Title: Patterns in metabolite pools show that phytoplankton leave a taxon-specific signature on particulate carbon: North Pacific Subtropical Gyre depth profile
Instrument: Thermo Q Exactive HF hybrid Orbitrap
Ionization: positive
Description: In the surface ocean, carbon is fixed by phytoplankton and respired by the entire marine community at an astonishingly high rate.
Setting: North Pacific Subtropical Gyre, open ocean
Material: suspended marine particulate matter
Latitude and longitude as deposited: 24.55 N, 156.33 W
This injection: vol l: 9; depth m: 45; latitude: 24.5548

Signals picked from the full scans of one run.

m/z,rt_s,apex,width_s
275.088,464,5.3e4,3
253.577,464,4.9e4,3
319.054,465,2.3e5,4
167.549,465,1.8e5,3
450.249,465,1.3e5,3
433.223,465,1.2e5,3
370.067,465,8.2e4,4
190.058,465,6.2e4,4
415.212,465,6.1e4,3
455.205,465,4.3e4,3
209.573,465,4.1e4,4
160.031,465,4.0e4,3
360.118,465,4.0e4,3
145.035,465,2.3e5,446
180.073,465,1.9e5,4
266.101,465,4.0e4,3
289.144,466,1.4e5,3
331.259,466,8.4e4,2
216.097,466,7.0e4,25
361.165,466,4.9e4,3
111.021,466,2.9e5,2
156.991,466,1.4e5,3
103.032,466,5.5e4,328
127.039,467,6.1e5,1
195.123,467,1.6e5,4
111.044,467,1.4e5,1
141.047,467,1.4e5,2
231.116,467,1.0e5,1
126.055,467,9.8e4,2
110.060,467,8.3e4,1
99.045,467,7.6e4,1
96.045,467,7.5e4,1
104.071,467,5.5e4,1
180.159,467,5.3e4,1
167.143,467,5.2e4,3
183.140,467,4.8e4,2
217.089,467,7.0e4,76
185.154,467,5.2e4,3
589.303,468,2.3e5,3
304.176,468,2.6e5,3
293.157,468,8.7e4,3
287.149,468,4.5e4,4
309.131,469,5.4e5,3
113.060,469,2.5e5,4
332.207,469,1.6e5,3
131.035,469,4.0e4,11
156.991,469,1.4e5,1
143.011,470,9.5e4,351
201.185,470,1.2e5,7
382.244,470,5.6e4,12
365.196,470,4.1e4,3
156.991,471,1.5e5,3
225.055,471,1.2e5,3
406.223,471,4.7e4,3
111.021,471,3.2e5,17
140.021,473,1.8e5,376
590.010,473,6.3e4,3
433.223,474,9.8e4,3
95.050,474,3.6e5,29
195.123,474,1.6e5,6
127.039,474,1.4e5,1
231.116,474,1.0e5,1
183.175,474,9.7e4,4
272.186,474,9.0e4,3
322.243,474,7.2e4,4
183.140,474,5.3e4,3
195.138,474,5.1e4,3
172.170,474,4.6e4,5
208.597,474,4.0e4,2
255.159,475,5.1e5,3
300.217,475,1.2e5,3
314.233,475,5.7e4,3
156.991,475,1.3e5,2
375.291,475,4.9e4,4
260.122,475,1.1e5,3
317.211,475,5.4e4,4
376.233,475,5.1e4,3
289.249,476,2.9e5,3
266.173,476,2.6e5,3
348.202,476,2.1e5,3
353.157,476,1.8e5,3
250.199,476,8.6e4,3
470.333,476,7.7e4,7
102.536,476,6.5e5,471
123.046,476,9.8e4,19
180.175,476,5.9e4,3
199.988,477,5.4e5,7
156.991,477,1.3e5,2
358.175,477,1.9e5,3
236.086,477,8.9e4,2
179.087,477,4.7e4,2
312.170,477,4.4e4,3
195.123,477,2.0e5,3
99.045,477,1.7e5,1
141.047,477,1.5e5,1
231.116,477,7.8e4,2
126.055,477,7.6e4,3
110.061,477,6.2e4,1
183.140,477,5.8e4,3
113.024,477,5.3e4,1
